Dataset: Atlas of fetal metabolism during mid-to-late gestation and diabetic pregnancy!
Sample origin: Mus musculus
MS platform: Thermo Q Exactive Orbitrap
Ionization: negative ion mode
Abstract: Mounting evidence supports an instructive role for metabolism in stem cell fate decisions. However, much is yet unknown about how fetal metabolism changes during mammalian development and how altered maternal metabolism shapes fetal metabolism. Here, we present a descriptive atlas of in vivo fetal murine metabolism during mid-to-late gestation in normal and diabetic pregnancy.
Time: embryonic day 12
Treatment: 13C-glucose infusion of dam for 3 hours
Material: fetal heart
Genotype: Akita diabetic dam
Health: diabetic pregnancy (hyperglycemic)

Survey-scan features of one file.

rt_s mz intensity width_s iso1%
181 132.928 1.8e4 64 -
181 224.092 1.1e4 42 -
184 207.065 1.8e5 32 11
184 204.065 9.8e4 32 -
184 227.066 9.0e4 35 -
184 177.075 7.5e4 63 -
184 436.112 3.4e4 38 -
184 136.039 2.6e4 35 -
184 111.044 2.5e4 22 -
184 254.079 2.5e4 45 -
184 128.070 1.6e4 45 -
188 154.013 7.2e4 32 -
188 163.070 6.7e4 48 -
188 136.990 6.4e4 35 -
188 430.193 2.0e4 38 -
188 204.912 1.9e4 60 -
188 94.028 1.9e4 35 -
188 353.101 1.8e4 22 -
188 162.076 1.4e4 19 -
191 446.176 6.7e4 35 34
191 182.044 3.6e4 42 -
191 218.188 2.2e4 48 -
191 148.990 1.8e4 22 -
191 115.058 1.4e4 19 -
194 163.017 6.4e4 38 -
194 262.066 6.0e4 51 -
194 139.013 5.9e4 32 -
194 218.093 2.9e4 51 -
194 239.015 2.0e4 32 -
194 166.060 2.0e4 44 -
194 407.145 1.3e4 38 -
194 97.028 1.3e4 35 -
194 307.165 1.1e4 16 -
197 240.084 2.0e5 54 11
197 90.017 8.1e4 38 -
197 218.065 5.0e4 54 -
197 218.113 4.0e4 44 -
197 355.096 3.6e4 121 -
197 215.066 2.1e4 35 -
197 151.011 2.1e4 19 -
197 329.084 2.0e4 29 -
197 244.129 1.6e4 38 -
197 166.021 1.3e4 22 -
200 281.098 8.9e4 57 -
200 184.966 5.8e4 112 -
200 259.013 5.5e4 60 -
200 132.011 5.0e4 41 -
200 146.080 3.4e4 51 -
200 456.233 2.7e4 54 -
200 459.194 2.4e4 41 -
200 162.067 2.3e4 57 -
200 350.070 2.1e4 35 -
200 136.006 1.4e4 26 -
200 346.048 1.4e4 38 -
200 245.138 1.2e4 32 -
200 254.069 1.1e4 25 -
204 114.054 1.7e5 57 -
204 266.088 1.5e5 44 11
204 198.076 1.3e5 57 10
204 462.190 1.3e5 104 24
204 429.189 9.2e4 48 -
204 182.954 7.4e4 48 -
204 485.198 6.8e4 29 20
204 194.048 4.4e4 51 -
204 451.171 4.3e4 57 -
204 200.001 3.2e4 29 -
204 288.070 2.8e4 38 -
204 344.110 2.3e4 28 -
204 477.175 2.3e4 35 -
204 169.049 2.0e4 19 -
204 400.053 2.0e4 44 -
204 219.100 1.8e4 48 -
204 328.063 1.5e4 19 -
204 253.129 1.3e4 25 -
204 189.032 1.1e4 22 -
207 198.003 1.6e5 13 -
207 124.999 1.5e5 41 -
207 182.990 8.5e4 130 -
207 218.137 5.0e4 51 -
207 218.091 4.4e4 51 -
207 153.018 4.1e4 31 -
207 322.076 3.1e4 51 -
207 180.040 2.7e4 47 -
207 166.045 2.4e4 22 -
207 184.953 2.1e4 47 -
207 309.094 1.9e4 35 -
207 256.058 1.8e4 41 -
207 218.088 1.6e4 35 -
207 220.058 1.5e4 35 -
207 85.003 1.4e4 32 -
207 173.092 1.2e4 16 -
210 88.039 5.2e4 60 -
210 144.029 4.2e4 44 -
210 218.069 4.2e4 19 -
210 184.934 2.3e4 16 -
210 218.016 2.1e4 25 -
210 361.160 2.0e4 28 -
210 269.078 1.9e4 44 -
210 436.193 1.6e4 25 -
210 158.044 1.6e4 29 -
210 256.092 1.4e4 28 -
210 165.054 1.4e4 38 -
210 155.033 1.4e4 25 -
213 145.059 3.8e4 44 -
213 218.111 3.6e4 48 -
213 239.091 2.6e4 93 -
213 221.029 1.9e4 38 -
213 74.031 1.9e4 35 -
213 197.057 1.8e4 34 -
213 86.023 1.8e4 195 -
213 188.055 1.6e4 54 -
213 144.109 1.4e4 28 -
213 187.071 1.2e4 35 -
216 157.049 1.9e5 16 -
216 189.002 1.8e5 32 -
216 110.974 1.3e5 25 -
216 215.127 1.2e5 70 -
216 71.012 1.1e5 61 -
216 164.001 1.0e5 31 -
216 161.007 6.5e4 25 -
216 193.081 4.7e4 48 -
216 400.090 2.9e4 35 -
216 400.136 2.3e4 31 -
216 408.113 1.8e4 19 -
216 165.996 1.7e4 44 -
216 134.062 1.7e4 28 -
216 165.029 1.6e4 31 -
216 409.181 1.4e4 16 -
220 181.026 1.2e5 51 -
220 216.086 5.6e4 48 -
220 103.028 4.7e4 48 -
220 103.035 4.5e4 41 -
220 172.956 3.6e4 112 -
220 385.127 3.3e4 19 -
220 210.985 3.3e4 28 -
220 392.067 2.7e4 51 -
220 257.102 1.2e4 41 -
223 190.070 2.0e5 51 15
223 227.091 1.6e5 22 -
223 175.060 8.7e4 32 -
223 72.992 4.2e4 25 -
223 107.059 2.8e4 73 -
223 379.170 1.9e4 41 -
223 187.998 1.9e4 19 -
223 203.102 1.8e4 25 -
223 189.039 1.6e4 31 -
226 103.026 7.2e4 32 -
226 173.044 6.6e4 136 -
226 182.955 6.6e4 70 -
226 105.045 6.0e4 38 -
226 198.953 2.4e4 96 -
226 256.154 1.9e4 19 -
226 179.057 1.7e4 41 -
226 326.123 1.7e4 48 -
229 100.002 4.6e4 35 -
229 103.042 4.5e4 38 -
229 103.041 3.4e4 58 -
229 182.929 3.1e4 51 -
229 94.989 2.5e4 45 -
229 139.997 2.0e4 19 -
229 103.043 1.9e4 19 -
229 397.126 1.6e4 16 -
229 138.940 1.4e4 57 -
232 298.105 1.0e5 54 -
232 112.050 9.6e4 38 -
232 302.063 8.6e4 16 -
232 103.050 7.7e4 41 -
232 199.998 6.3e4 35 -
232 79.955 5.6e4 131 -
232 301.139 3.1e4 64 -
232 183.101 2.6e4 86 -
232 178.042 2.3e4 26 -
232 234.097 2.1e4 45 -
232 246.960 1.8e4 205 -
232 163.038 1.7e4 12 -
232 313.071 1.6e4 16 -
232 237.076 1.4e4 51 -
235 89.011 1.4e5 29 -
235 84.950 1.0e5 22 -
235 389.104 2.9e4 26 -
235 218.007 2.8e4 16 -
235 235.071 2.6e4 23 -
235 251.077 2.2e4 19 -
235 202.071 1.7e4 48 -
235 153.029 1.3e4 28 -
238 92.042 1.8e5 16 -
238 89.018 1.6e5 20 -
238 106.039 1.3e5 22 -
238 183.041 1.0e5 45 -
238 92.009 9.8e4 20 -
238 90.035 9.5e4 32 -
238 269.102 6.4e4 64 -
238 179.010 5.7e4 41 -
238 460.174 5.4e4 60 -
238 462.171 4.9e4 19 -
238 90.003 4.4e4 32 -
238 350.108 3.8e4 45 -
238 147.044 3.6e4 26 -
238 292.139 3.6e4 86 -
238 103.011 3.4e4 41 -
